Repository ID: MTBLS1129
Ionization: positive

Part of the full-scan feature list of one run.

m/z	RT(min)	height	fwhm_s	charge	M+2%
753.582	8.14	3.2e4	4	-	-
794.576	8.14	3.2e4	4	1	-
666.481	8.14	2.6e4	5	1	16
780.831	8.14	2.6e4	3	1	-
835.662	8.14	2.6e4	4	-	-
741.537	8.14	2.2e4	7	-	-
184.073	8.14	2.1e4	51	-	-
380.209	8.14	2.1e4	5	1	36
339.183	8.14	1.8e4	5	1	-
808.867	8.14	1.8e4	3	-	-
796.519	8.14	1.8e4	8	1	68
783.073	8.14	1.6e4	3	-	-
818.595	8.14	9.0e3	5	1	-
744.574	8.14	8.4e3	14	-	-
729.528	8.14	8.4e3	3	-	-
437.194	8.14	7.7e3	6	1	-
337.103	8.14	6.2e3	21	-	-
745.476	8.14	2.9e4	4	1	26
792.574	8.14	2.6e4	4	-	-
740.546	8.14	2.6e4	4	-	-
854.563	8.14	2.3e4	4	1	-
770.505	8.14	2.1e4	8	1	46
816.585	8.14	2.0e4	4	1	-
651.564	8.14	2.0e4	3	1	11
805.060	8.14	2.0e4	3	-	-
848.539	8.14	1.8e4	7	1	-
822.531	8.14	1.3e4	8	1	60
764.551	8.14	1.3e4	4	-	-
582.369	8.14	1.2e4	12	1	-
721.474	8.14	1.1e4	4	-	-
247.241	8.14	9.8e3	3	-	-
830.855	8.14	9.8e3	3	-	-
357.138	8.14	7.9e3	36	-	-
726.040	8.14	6.5e3	3	-	-
599.500	8.14	6.3e3	9	1	-
349.182	8.14	5.6e3	42	-	-
414.270	8.14	5.5e3	12	-	-
840.576	8.14	5.5e3	7	-	-
814.568	8.15	1.7e4	5	-	-
793.557	8.15	1.5e4	3	-	-
791.565	8.15	8.1e3	4	-	-
327.225	8.15	7.8e3	4	-	-
670.425	8.15	5.5e3	8	1	-
878.579	8.15	5.4e3	7	-	-
359.240	8.15	9.0e3	46	1	-
626.397	8.16	8.5e3	6	-	-
719.630	8.17	1.3e4	3	1	15
512.503	8.17	1.3e4	3	1	-
612.432	8.18	5.3e3	3	-	-
136.021	8.19	7.0e3	164	-	-
788.607	8.21	1.4e4	9	-	-
310.309	8.21	2.8e4	3	1	-
383.204	8.21	1.3e4	21	-	-
494.562	8.21	1.2e4	4	1	-
284.295	8.22	3.8e4	4	1	-
473.299	8.22	2.2e4	3	1	-
451.316	8.22	1.2e4	3	1	-
236.073	8.22	6.9e3	3	1	-
236.070	8.24	6.9e3	2	-	-
766.551	8.25	9.4e3	4	-	-
425.214	8.25	1.0e4	51	-	-
354.284	8.26	7.2e3	14	-	-
548.377	8.26	5.3e3	5	-	-
279.096	8.26	2.0e4	4	-	-
762.585	8.26	9.2e3	5	-	-
744.577	8.28	5.9e3	13	-	-
610.574	8.28	5.5e3	4	-	-
734.565	8.28	5.4e3	30	-	-
472.360	8.29	5.4e3	3	-	-
217.107	8.30	8.6e3	2	-	-
336.325	8.30	5.6e3	4	-	-
568.428	8.30	8.2e3	3	1	-
428.335	8.30	6.4e3	3	-	-
357.139	8.31	8.2e3	44	-	-
279.092	8.33	2.1e4	8	-	-
621.437	8.33	7.6e3	6	-	-
284.295	8.33	5.9e3	9	-	-
472.359	8.33	5.8e3	3	-	-
217.107	8.34	9.1e3	4	-	-
354.289	8.34	7.0e3	3	-	-
229.141	8.34	1.1e4	49	-	-
149.082	8.36	5.4e3	39	-	-
341.305	8.36	1.6e4	3	1	-
312.091	8.36	5.8e3	4	1	26
633.148	8.38	6.5e3	3	1	45
663.453	8.40	3.3e4	11	-	-
685.433	8.40	2.0e4	10	1	11
708.505	8.40	2.6e4	15	1	-
522.596	8.41	1.5e4	4	1	-
709.506	8.42	1.1e4	14	-	-
705.583	8.43	8.7e3	8	-	-
118.123	8.43	9.2e3	7	-	-
766.568	8.44	1.3e4	18	1	-
776.583	8.45	5.8e3	3	1	-
733.557	8.46	7.0e3	17	-	-
737.514	8.46	6.0e3	3	1	-
220.023	8.46	5.8e3	7	-	-
567.380	8.47	8.4e3	3	1	9
217.107	8.48	8.9e3	4	-	-
688.533	8.48	2.0e4	4	1	-
693.488	8.48	9.6e3	4	1	10
644.508	8.50	2.3e4	4	1	8
649.464	8.50	1.7e4	4	1	8
284.294	8.51	3.2e4	2	-	-
332.331	8.51	1.9e4	2	-	-
312.325	8.51	1.8e4	3	-	-
241.883	8.51	9.7e3	3	-	-
167.992	8.51	7.4e3	2	-	-
577.409	8.51	6.7e3	5	1	-
621.438	8.51	5.4e3	13	-	-
561.413	8.52	3.5e4	3	1	7
605.438	8.52	2.9e4	4	1	-
600.483	8.52	2.3e4	4	1	8
556.457	8.52	2.0e4	3	-	-
427.304	8.52	6.9e3	52	-	-
236.070	8.52	6.9e3	23	-	-
517.386	8.52	2.6e4	4	1	6
473.362	8.52	1.1e4	4	1	-
540.460	8.52	5.9e3	4	1	13
512.430	8.53	7.4e3	4	1	-
709.512	8.53	6.3e3	4	-	-
584.484	8.53	5.7e3	4	1	-
261.130	8.53	9.4e3	20	-	-
220.026	8.56	6.0e3	8	-	-
166.106	8.58	7.6e3	63	-	-
577.414	8.58	5.5e3	15	-	-
413.474	8.59	2.2e4	3	1	-
429.238	8.59	7.3e3	3	1	12
149.024	8.59	1.4e4	4	-	-
261.133	8.60	9.0e3	4	-	-
550.627	8.62	9.1e3	5	1	9
766.573	8.64	8.1e3	6	-	-
625.393	8.64	7.4e3	10	-	-
234.040	8.64	2.4e4	111	1	-
401.342	8.64	5.3e3	3	1	-
754.534	8.65	8.1e3	13	1	-
220.026	8.65	6.5e3	21	-	-
831.565	8.65	5.7e3	8	1	-
725.547	8.65	5.7e3	4	-	-
261.130	8.65	9.0e3	3	-	-
248.055	8.66	5.4e3	41	-	-
459.300	8.67	9.4e3	3	1	8
217.104	8.70	8.4e3	3	-	-
220.023	8.77	6.2e3	3	-	-
217.107	8.78	8.3e3	5	-	-
261.130	8.78	7.5e3	4	-	-
158.027	8.79	5.9e3	41	-	-
732.552	8.81	6.1e3	8	-	-
312.327	8.83	1.2e4	4	1	-
220.023	8.83	5.6e3	3	-	-
520.509	8.86	2.2e4	7	1	-
560.501	8.87	1.2e4	7	-	-
261.130	8.87	6.8e3	2	-	-
217.104	8.92	7.2e3	3	-	-
217.107	8.93	7.6e3	5	-	-
261.130	8.94	6.9e3	2	-	-
261.133	8.96	6.1e3	3	-	-
332.331	9.00	1.9e4	2	-	-
312.325	9.00	1.3e4	2	-	-
310.307	9.00	8.0e3	2	-	-
316.927	9.00	6.4e3	2	-	-
318.929	9.00	5.4e3	3	-	-
147.931	9.02	1.8e4	75	-	-
149.931	9.02	1.8e4	81	-	-
217.104	9.02	7.3e3	4	-	-
405.265	9.05	6.4e3	2	-	-
220.026	9.05	5.3e3	2	1	-
761.578	9.06	5.3e3	3	-	-
780.548	9.08	1.2e4	26	-	-
220.023	9.08	5.5e3	2	-	-
537.343	9.11	5.8e3	3	-	-
761.585	9.13	5.5e3	46	-	-
759.571	9.14	1.1e4	6	-	-
220.023	9.18	5.3e3	6	-	-
261.130	9.24	7.5e3	18	-	-
759.569	9.25	8.1e3	22	-	-
217.104	9.25	7.6e3	12	-	-
261.130	9.34	7.6e3	4	-	-
166.102	9.41	6.8e3	4	-	-
261.130	9.44	8.5e3	3	1	-
429.372	9.44	3.1e4	4	1	-
166.106	9.45	7.3e3	17	-	-
138.103	9.48	7.4e3	79	-	-
209.200	9.50	2.2e4	2	-	-
338.340	9.50	1.3e4	2	1	-
312.325	9.50	1.3e4	1	-	-
310.308	9.50	1.1e4	2	-	-
140.997	9.50	8.5e3	2	-	-
167.992	9.50	8.3e3	1	-	-
316.925	9.50	5.9e3	2	-	-
125.085	9.51	2.4e4	81	-	-
581.364	9.52	6.0e3	38	-	-
220.023	9.53	5.9e3	17	-	-
531.406	9.54	2.8e4	3	-	-
532.395	9.54	1.0e4	5	1	-
532.382	9.63	7.0e3	5	-	-
220.023	9.63	5.7e3	3	-	-
123.091	9.65	1.4e4	137	-	-
125.082	9.66	2.4e4	3	-	-
234.037	9.68	1.6e4	2	-	-
